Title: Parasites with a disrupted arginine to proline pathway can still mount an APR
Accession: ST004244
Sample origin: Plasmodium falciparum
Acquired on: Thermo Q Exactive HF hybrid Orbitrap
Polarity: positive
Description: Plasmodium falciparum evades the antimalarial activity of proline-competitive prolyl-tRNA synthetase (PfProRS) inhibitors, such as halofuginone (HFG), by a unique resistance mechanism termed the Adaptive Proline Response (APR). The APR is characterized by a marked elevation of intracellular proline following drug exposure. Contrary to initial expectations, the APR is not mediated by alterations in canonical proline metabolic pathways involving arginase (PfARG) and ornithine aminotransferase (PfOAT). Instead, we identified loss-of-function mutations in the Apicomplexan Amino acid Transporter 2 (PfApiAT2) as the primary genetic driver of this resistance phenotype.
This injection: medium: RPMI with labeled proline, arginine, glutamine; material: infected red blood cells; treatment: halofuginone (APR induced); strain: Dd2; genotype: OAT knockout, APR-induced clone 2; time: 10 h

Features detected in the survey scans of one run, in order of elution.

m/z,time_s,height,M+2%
774.541,334,6.5e5,-
750.542,334,2.2e6,-
780.589,334,1.4e6,13
779.577,334,6.2e5,-
754.564,334,6.0e5,-
158.027,335,1.6e6,-
196.170,335,2.8e6,-
778.574,335,1.3e6,-
748.526,335,1.1e6,-
751.545,335,1.1e6,-
790.537,336,5.0e5,-
724.527,336,2.9e6,11
344.227,336,7.4e5,2
100.076,337,2.6e6,-
794.569,338,1.0e6,24
792.553,338,8.5e5,-
764.521,338,2.8e6,-
100.076,338,2.7e6,-
196.170,338,2.7e6,-
279.093,338,1.2e6,-
172.133,338,8.8e5,-
730.574,338,4.8e5,12
728.559,338,4.2e5,-
754.574,338,3.9e5,15
194.154,338,3.7e5,-
742.529,338,5.9e5,-
762.504,338,3.7e5,-
158.027,339,1.7e6,-
216.085,339,9.9e5,-
118.065,339,6.5e5,-
738.506,340,2.7e6,-
726.543,340,3.8e5,-
172.133,340,8.6e5,-
702.542,340,6.4e5,10
136.062,340,9.3e5,-
199.189,341,4.6e5,-
571.429,341,3.8e5,-
136.062,341,9.4e5,-
172.133,342,8.4e5,-
732.553,342,7.2e5,8
730.537,342,4.2e5,-
158.027,342,1.6e6,-
141.000,342,5.6e5,-
79.837,343,4.4e5,-
141.000,343,5.3e5,-
79.836,343,4.4e5,-
172.133,344,7.2e5,-
196.170,344,2.9e6,-
216.085,344,9.1e5,-
704.522,345,8.6e5,-
118.065,345,6.3e5,-
124.087,345,3.0e6,-
100.076,345,2.8e6,-
714.506,345,2.7e6,-
196.170,345,2.8e6,-
690.506,345,2.5e6,-
692.522,345,9.1e5,11
688.490,345,5.1e5,-
196.170,347,2.9e6,-
339.289,347,3.6e5,-
216.085,347,8.6e5,-
368.425,347,5.4e5,4
172.133,347,8.6e5,-
141.000,348,5.9e5,-
158.027,348,1.6e6,-
332.331,348,1.5e6,3
196.170,349,2.8e6,-
788.543,349,1.7e6,-
358.367,349,1.2e6,3
102.128,349,6.4e5,-
786.527,349,6.3e5,-
346.310,349,5.7e5,-
199.189,349,5.7e5,-
790.559,349,1.1e6,12
216.085,349,8.8e5,-
100.076,350,2.9e6,-
172.133,350,8.8e5,-
195.088,350,8.8e5,-
762.527,350,8.5e5,-
299.161,350,6.4e5,-
732.553,350,3.7e5,10
153.077,350,3.2e5,-
118.065,351,6.4e5,-
258.279,351,6.3e5,-
141.000,351,5.9e5,-
172.133,351,8.4e5,-
118.065,352,6.7e5,-
244.263,352,4.9e5,-
348.289,352,4.8e5,-
330.336,352,4.5e5,-
100.076,352,2.8e6,-
74.096,352,1.2e6,-
388.254,353,5.7e5,-
302.305,353,1.9e6,-
214.253,353,4.0e5,-
196.170,354,3.0e6,-
304.284,355,4.8e5,-
194.154,356,3.3e5,-
100.076,356,3.2e6,-
214.253,356,8.1e5,-
312.362,356,7.7e5,-
330.300,356,6.8e5,-
346.310,356,5.9e5,-
130.159,356,4.0e5,-
615.454,356,3.4e5,-
118.065,356,6.5e5,-
197.173,356,4.2e5,-
141.000,357,5.7e5,-
130.159,357,2.4e6,-
102.128,357,7.6e5,-
124.087,358,2.6e6,-
195.088,358,9.8e5,-
199.189,358,5.9e5,-
182.190,358,3.4e5,-
349.329,358,1.4e6,-
231.170,358,4.4e5,-
230.248,359,1.3e6,-
334.273,359,1.1e6,-
284.331,359,9.3e5,-
202.217,359,8.7e5,-
272.294,359,8.3e5,-
172.133,359,7.5e5,-
182.190,359,4.3e5,-
141.000,359,5.2e5,-
118.065,360,6.2e5,-
217.155,360,9.1e5,-
118.065,360,5.2e5,-
131.162,361,2.4e6,-
158.027,361,1.8e6,-
141.000,361,6.9e5,-
100.076,361,3.1e6,-
80.948,361,3.7e5,-
608.392,362,7.1e5,7
320.258,363,1.7e6,-
102.128,363,7.4e5,-
244.263,363,1.4e6,2
158.027,363,1.3e6,-
186.226,363,4.0e5,-
124.087,363,2.3e6,-
172.133,363,7.1e5,-
199.189,363,6.4e5,-
100.076,364,3.0e6,-
112.051,364,4.8e5,-
141.000,364,5.2e5,-
118.065,364,6.2e5,-
360.289,364,7.8e5,-
158.027,365,1.4e6,-
558.318,365,1.2e6,6
187.144,365,4.7e5,-
332.315,365,3.5e5,-
124.087,365,2.2e6,-
172.133,365,6.5e5,-
195.088,366,9.9e5,-
196.170,366,3.1e6,-
124.087,366,2.4e6,-
203.139,366,1.6e6,-
266.074,366,1.3e6,-
74.096,366,1.3e6,-
112.051,366,1.2e6,-
100.076,366,3.2e6,-
244.093,366,9.1e5,-
172.133,366,6.8e5,-
306.242,367,2.6e6,2
556.303,367,6.1e5,-
554.287,367,5.7e5,-
487.178,367,3.2e5,-
530.288,367,3.0e6,5
112.051,367,8.7e5,-
141.000,368,6.1e5,-
158.027,368,1.6e6,-
118.065,369,5.8e5,-
432.280,369,4.2e5,-
508.303,369,7.7e5,4
141.000,369,5.0e5,-
124.087,369,2.0e6,-
172.133,370,7.7e5,-
124.087,370,2.1e6,-
74.096,370,1.2e6,-
118.065,371,6.1e5,-
187.225,372,2.9e6,-
158.027,372,1.4e6,-
332.258,372,6.9e5,-
141.000,372,5.6e5,-
100.076,372,3.0e6,-
194.115,372,4.3e5,-
365.105,372,3.8e5,-
118.065,372,5.8e5,-
144.982,372,4.5e5,-
187.225,374,2.6e6,-
362.305,374,1.0e6,-
131.162,374,4.9e5,-
292.227,374,2.4e6,-
112.051,374,1.4e6,-
279.093,374,1.0e6,-
194.115,374,4.9e5,-
100.076,374,3.1e6,-
158.027,374,1.6e6,-
146.980,374,7.7e5,-
80.948,374,3.3e5,-
153.077,374,3.2e5,-
102.128,375,8.1e5,-
172.133,375,7.4e5,-
187.144,375,3.9e5,-
144.982,375,2.7e6,-
197.173,375,4.5e5,-
216.085,376,8.8e5,-
141.000,376,5.0e5,-
187.225,376,2.3e6,-
144.982,376,3.1e6,44
100.076,376,3.1e6,-
124.087,376,2.0e6,-
118.086,376,3.3e5,-
369.383,377,3.3e5,-
74.096,378,1.3e6,-
172.133,378,6.1e5,-
130.159,379,2.5e6,-
146.980,379,1.2e6,-
127.073,379,5.6e5,-
235.180,379,1.4e6,-
141.000,379,4.9e5,-
100.076,380,2.9e6,-
102.128,380,7.9e5,-
158.027,381,1.5e6,-
124.087,381,2.0e6,-
101.071,381,3.7e5,-
74.096,381,1.4e6,-
172.133,381,6.1e5,-
194.115,381,5.5e5,-
146.980,382,8.2e5,-
141.000,382,4.6e5,-
278.211,383,2.4e6,-
334.274,383,9.7e5,-
195.088,383,8.4e5,-
236.114,384,8.3e5,-
364.320,384,7.2e5,-
251.175,384,4.7e5,-
101.071,384,3.3e5,-
118.065,384,5.5e5,-
158.027,384,1.5e6,-
124.087,385,1.9e6,-
141.000,385,5.1e5,-
144.982,385,1.5e6,-
216.085,385,8.8e5,-
100.076,385,2.8e6,-
130.159,385,1.6e6,-
199.189,385,5.7e5,-
336.289,385,5.5e5,-
118.086,385,3.5e5,-
194.154,386,3.3e5,-
196.170,387,3.2e6,-
100.076,387,3.1e6,-
194.115,387,6.2e5,-
172.133,387,6.0e5,-
158.027,388,1.2e6,-
141.000,388,4.7e5,-
203.053,388,3.4e5,-
165.114,388,1.3e6,-
118.086,388,3.5e5,-
187.225,389,1.7e6,-
172.133,389,6.9e5,-
101.071,389,4.5e5,-
156.138,390,4.8e5,-
124.087,390,2.3e6,-
171.149,390,4.1e5,-
194.116,391,5.5e5,-
196.170,391,3.1e6,-
144.982,391,1.4e6,-
130.159,391,1.3e6,-
158.027,391,1.1e6,-
172.133,391,6.1e5,-
118.086,391,3.2e5,-
156.138,391,5.7e5,-
171.149,391,5.1e5,-
165.114,391,1.5e6,-
195.036,392,2.1e6,-
194.115,393,5.8e5,-
385.378,393,4.9e5,-
118.086,393,3.4e5,-
124.087,393,3.0e6,-
100.076,393,2.8e6,-
158.027,394,1.2e6,-
141.000,394,4.9e5,-
165.114,395,1.6e6,-
130.159,395,1.2e6,-
172.133,395,6.1e5,-
171.149,395,5.8e5,-
125.108,395,3.4e5,-
102.128,395,1.1e6,-
265.199,395,4.4e5,-
116.107,395,3.9e5,-
199.189,395,4.7e5,-
141.000,395,4.6e5,-
264.196,396,2.4e6,-
130.159,396,1.1e6,-
172.133,396,5.8e5,-
101.071,396,1.0e6,-
100.112,396,5.5e5,-
144.982,396,2.2e6,-
146.980,396,9.6e5,-
196.170,397,3.1e6,1
143.118,397,1.5e6,-
158.027,397,1.4e6,-
146.980,397,7.0e5,-
118.065,397,5.3e5,-
141.000,397,4.7e5,-
197.173,398,3.5e5,-
116.107,398,4.3e5,-
165.114,398,1.4e6,-
155.154,398,4.3e5,-
144.982,398,1.6e6,-
116.107,399,3.9e5,-
172.133,399,6.0e5,-
102.128,399,2.5e6,-
74.096,399,1.7e6,-
101.071,399,1.4e6,-
155.154,399,3.8e5,-
144.982,400,1.2e6,-
130.159,400,8.4e5,-
766.573,400,5.7e5,13
195.036,401,2.5e6,-
158.027,401,1.1e6,-
114.066,401,8.5e5,-
140.143,401,7.2e5,-
118.066,401,4.9e5,-
100.076,402,2.6e6,-
184.073,402,4.5e5,-
196.170,402,2.5e6,-
172.133,402,5.6e5,-
187.225,402,1.3e6,-
140.143,402,7.7e5,-
796.584,402,4.2e5,-
87.622,402,3.9e5,-
182.985,403,1.1e6,-
141.959,403,9.4e5,-
87.399,403,6.3e5,-
523.855,403,3.3e5,-
184.073,403,7.4e5,-
100.076,403,2.4e6,-
158.027,403,1.0e6,-
87.623,403,4.5e5,-
87.398,404,1.2e6,-
205.097,404,5.0e5,-
768.589,404,7.6e5,-
87.622,404,1.7e6,-
744.590,404,1.2e6,-
742.574,404,7.2e5,-
87.510,404,6.7e5,-
87.735,404,4.7e5,-
197.152,404,4.3e5,-
87.511,404,3.8e5,-
86.950,404,3.5e5,-
196.648,404,3.4e5,-
428.373,404,2.0e6,4
87.398,404,1.4e6,-
87.734,404,8.5e5,-
87.623,404,8.1e5,-
87.399,404,7.8e5,-
87.174,404,5.9e5,-
87.175,404,3.4e5,-
84.508,405,1.3e6,-
730.573,405,4.2e5,-
196.170,405,2.1e6,-
772.583,405,2.5e6,-
770.567,406,5.7e5,-
763.592,406,2.1e6,-
791.634,406,3.9e5,-
190.144,406,1.2e6,-
190.146,407,1.3e6,-
761.546,407,4.7e5,-
748.575,407,4.1e5,-
84.285,407,1.0e6,-
84.509,408,2.7e6,-
84.620,408,1.3e6,-
190.147,408,9.0e5,-
190.395,408,5.5e5,-
84.731,408,4.9e5,-
190.398,408,3.9e5,-
198.185,408,2.7e6,-
84.619,408,2.0e6,-
189.640,408,3.6e5,-
117.066,408,3.4e5,-
184.073,408,2.2e6,-
196.170,408,1.8e6,-
84.284,408,1.3e6,-
84.732,408,7.1e5,-
84.395,408,5.8e5,-
761.627,408,4.4e5,-
82.951,408,3.4e5,-
74.096,409,9.9e5,-
81.617,409,1.1e6,-
748.584,409,3.0e6,14
84.508,409,2.6e6,-
744.553,409,1.5e6,-
81.393,409,7.0e5,-
81.394,409,5.2e5,-
748.620,409,3.9e5,-
768.550,409,3.9e5,-
731.541,410,1.5e6,-
81.617,410,1.4e6,-
754.535,410,1.1e6,-
